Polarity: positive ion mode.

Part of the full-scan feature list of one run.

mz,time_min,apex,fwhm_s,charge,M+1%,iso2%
531.296,7.95,5.2e1,4,-,-,-
283.242,7.95,3.8e1,4,-,-,-
551.331,7.95,2.2e1,3,-,-,-
607.309,7.95,2.2e1,4,-,-,-
640.259,7.95,1.8e1,6,-,-,-
487.293,7.95,1.1e1,4,-,-,-
531.289,7.96,4.7e1,4,-,-,-
513.288,7.96,2.5e1,4,1,36,-
485.298,7.96,1.6e1,4,-,-,-
303.893,7.96,1.4e1,5,-,-,-
312.118,7.96,1.3e1,4,-,-,-
101.070,7.96,8.1e0,7,-,-,-
547.286,7.97,2.9e1,4,-,-,-
485.283,7.97,1.6e1,3,-,-,-
111.520,7.98,2.1e1,9,-,-,-
145.936,7.98,1.5e1,4,-,-,-
114.971,7.98,1.5e1,15,-,-,-
169.979,8.01,1.8e1,3,-,-,-
112.016,8.02,4.7e1,22,-,-,-
102.019,8.02,1.1e1,6,-,-,-
201.008,8.02,1.2e1,6,-,-,-
143.953,8.02,1.2e1,4,-,-,-
140.998,8.02,1.2e1,6,-,-,-
145.930,8.03,2.1e1,5,-,-,-
186.960,8.04,6.2e1,22,-,-,-
156.966,8.04,1.4e1,4,-,-,-
137.989,8.05,1.0e1,3,-,-,-
111.985,8.07,2.8e1,8,-,-,-
881.288,8.07,2.0e1,2,-,-,-
159.967,8.08,2.0e1,7,-,-,-
115.964,8.12,2.4e1,5,-,-,-
117.962,8.13,9.2e0,6,-,-,-
158.004,8.14,1.9e1,8,-,-,-
201.006,8.14,1.1e1,4,-,-,-
110.018,8.15,3.2e1,31,-,-,-
139.986,8.16,1.9e1,7,-,-,-
114.973,8.16,1.5e1,3,-,-,-
258.883,8.18,1.2e1,6,-,-,-
182.982,8.19,2.2e1,5,-,-,-
112.959,8.20,1.8e1,6,-,-,-
130.012,8.20,9.3e0,10,-,-,-
156.969,8.22,1.4e1,8,-,-,-
112.516,8.22,1.1e1,8,-,-,-
115.963,8.24,2.1e1,8,-,-,-
128.953,8.24,6.2e1,21,-,-,-
100.508,8.24,2.7e1,5,-,-,-
557.169,8.24,1.3e1,4,-,-,-
184.979,8.27,1.6e1,5,-,-,-
143.963,8.28,1.7e1,13,-,-,-
137.984,8.28,8.1e0,4,-,-,-
228.196,8.29,3.3e1,10,-,-,-
159.970,8.29,1.3e1,4,-,-,-
171.995,8.30,1.3e1,4,-,-,-
165.981,8.30,9.1e0,6,-,-,-
126.964,8.30,8.3e0,7,-,-,-
140.996,8.30,1.1e1,9,-,-,-
186.956,8.31,5.8e1,13,-,-,-
112.515,8.36,9.0e0,6,-,-,-
186.958,8.37,5.5e1,10,-,-,-
171.992,8.38,1.1e1,4,-,-,-
112.961,8.39,1.6e1,3,-,-,-
145.928,8.40,1.5e1,3,-,-,-
143.035,8.40,9.1e0,4,-,-,-
100.509,8.41,2.3e1,11,-,-,-
258.886,8.43,1.5e1,7,-,-,-
184.981,8.45,1.3e1,7,-,-,-
130.012,8.45,1.1e1,5,-,-,-
153.981,8.46,9.5e0,4,-,-,-
114.973,8.46,1.2e1,8,-,-,-
114.967,8.51,1.4e1,6,-,-,-
158.007,8.52,1.8e1,9,-,-,-
171.993,8.52,1.3e1,6,-,-,-
303.889,8.52,9.1e0,5,-,-,-
111.982,8.55,2.2e1,6,-,-,-
186.961,8.56,5.6e1,9,-,-,-
110.016,8.56,2.5e1,5,-,-,-
115.966,8.56,2.3e1,20,-,-,-
182.975,8.56,1.8e1,7,-,-,-
143.964,8.57,1.8e1,7,-,-,-
159.970,8.57,1.6e1,5,-,-,-
102.091,8.57,1.4e1,15,-,-,-
236.938,8.57,8.1e0,4,-,-,-
112.962,8.57,2.0e1,5,-,-,-
169.979,8.57,1.6e1,9,-,-,-
112.518,8.57,1.0e1,7,-,-,-
100.012,8.58,1.1e1,6,-,-,-
112.016,8.59,5.6e1,27,-,-,-
130.006,8.61,1.1e1,4,-,-,-
128.953,8.62,6.4e1,21,-,-,-
111.984,8.63,2.6e1,6,-,-,-
100.508,8.68,2.3e1,24,-,-,-
184.989,8.68,1.9e1,4,-,-,-
185.989,8.68,9.1e0,5,-,-,-
102.094,8.69,1.3e1,6,-,-,-
154.992,8.70,3.0e1,14,-,-,-
145.929,8.71,1.0e1,4,-,-,-
139.986,8.72,2.2e1,15,-,-,-
143.960,8.72,1.9e1,10,-,-,-
182.984,8.73,2.2e1,5,-,-,-
111.522,8.73,1.8e1,4,-,-,-
258.894,8.73,1.7e1,3,-,-,-
186.960,8.74,4.7e1,4,-,-,-
112.518,8.74,8.1e0,6,-,-,-
140.999,8.74,1.5e1,5,-,-,-
147.968,8.76,8.6e0,10,-,-,-
165.982,8.78,8.1e0,8,-,-,-
130.970,8.79,5.7e1,6,-,-,-
100.012,8.79,9.1e0,8,-,-,-
153.975,8.79,1.0e1,5,-,-,-
112.015,8.80,5.8e1,5,-,-,-
186.953,8.80,4.3e1,3,-,-,-
115.965,8.81,2.0e1,10,-,-,-
112.959,8.81,1.9e1,17,-,-,-
171.989,8.83,1.8e1,4,-,-,-
130.013,8.83,1.1e1,5,-,-,-
102.090,8.84,1.2e1,6,-,-,-
114.972,8.84,1.0e1,3,-,-,-
112.513,8.84,1.0e1,5,-,-,-
112.517,8.85,1.1e1,12,-,-,-
128.954,8.86,6.0e1,16,-,-,-
241.890,8.86,2.0e1,5,-,-,-
142.960,8.88,8.1e0,3,-,-,-
145.932,8.93,1.1e1,4,-,-,-
111.982,8.95,2.2e1,8,-,-,-
182.983,8.95,1.8e1,4,-,-,-
176.971,8.96,8.1e0,4,-,-,-
112.957,8.97,1.9e1,6,-,-,-
143.962,8.97,1.6e1,5,-,-,-
169.981,8.97,1.5e1,4,-,-,-
139.988,9.01,2.6e1,4,-,-,-
111.519,9.01,1.7e1,9,-,-,-
117.962,9.01,8.1e0,5,-,-,-
117.934,9.01,1.0e1,5,-,-,-
241.889,9.02,2.0e1,3,-,-,-
130.966,9.04,6.6e1,20,-,-,-
114.969,9.05,1.1e1,4,-,-,-
111.520,9.06,1.9e1,13,-,-,-
171.993,9.07,1.9e1,4,-,-,-
185.985,9.07,1.0e1,4,-,-,-
100.011,9.07,9.1e0,6,-,-,-
139.991,9.08,2.6e1,6,-,-,-
466.219,9.09,3.4e1,6,1,47,-
235.009,9.09,1.1e1,7,-,-,-
145.931,9.10,1.1e1,4,-,-,-
409.161,9.11,6.1e1,6,-,-,-
121.063,9.11,5.3e1,5,-,-,-
410.167,9.11,2.7e1,5,-,-,-
140.990,9.11,1.5e1,4,-,-,-
121.066,9.12,5.3e1,5,-,-,-
404.209,9.12,5.1e1,6,1,34,-
488.267,9.12,1.4e1,8,-,-,-
426.142,9.12,9.3e0,7,-,-,-
114.970,9.12,1.2e1,8,-,-,-
147.063,9.12,1.1e1,5,-,-,-
159.967,9.14,1.9e1,7,-,-,-
140.994,9.14,1.6e1,10,-,-,-
184.988,9.15,1.6e1,9,-,-,-
113.017,9.15,1.0e1,9,-,-,-
128.952,9.16,5.4e1,8,-,-,-
143.959,9.16,1.9e1,4,-,-,-
169.978,9.16,1.6e1,5,-,-,-
165.989,9.16,1.2e1,6,-,-,-
186.957,9.18,4.9e1,17,-,-,-
102.092,9.18,1.2e1,17,-,-,-
115.966,9.19,2.5e1,9,-,-,-
184.982,9.19,1.5e1,4,-,-,-
391.292,9.19,8.1e0,5,-,-,-
158.001,9.20,1.5e1,9,-,-,-
201.005,9.23,1.1e1,3,-,-,-
112.016,9.24,6.2e1,42,-,-,-
139.986,9.24,2.5e1,11,-,-,-
165.987,9.24,9.1e0,7,-,-,-
184.990,9.25,1.2e1,3,-,-,-
171.998,9.26,1.3e1,4,-,-,-
182.983,9.27,2.2e1,4,-,-,-
128.954,9.28,5.2e1,12,-,-,-
241.886,9.28,2.4e1,4,-,-,-
159.967,9.28,1.9e1,8,-,-,-
113.017,9.28,1.3e1,5,-,-,-
169.976,9.29,2.1e1,6,-,-,-
149.955,9.31,1.2e1,5,-,-,-
258.883,9.31,1.1e1,4,-,-,-
115.967,9.33,2.3e1,8,-,-,-
111.521,9.33,1.7e1,7,-,-,-
130.968,9.34,5.2e1,13,1,16,-
130.009,9.34,9.1e0,7,-,-,-
139.990,9.34,2.7e1,8,-,-,-
143.961,9.34,1.5e1,7,-,-,-
156.965,9.35,1.7e1,6,-,-,-
111.982,9.38,2.1e1,10,-,-,-
142.967,9.38,1.3e1,6,-,-,-
113.018,9.39,1.3e1,3,-,-,-
130.966,9.41,5.7e1,6,-,-,-
111.519,9.41,1.9e1,7,-,-,-
102.085,9.41,1.4e1,5,-,-,-
186.960,9.42,5.4e1,6,-,-,-
115.966,9.44,2.9e1,16,-,-,-
303.889,9.45,1.0e1,3,-,-,-
159.963,9.45,1.5e1,7,-,-,-
112.962,9.45,1.5e1,6,-,-,-
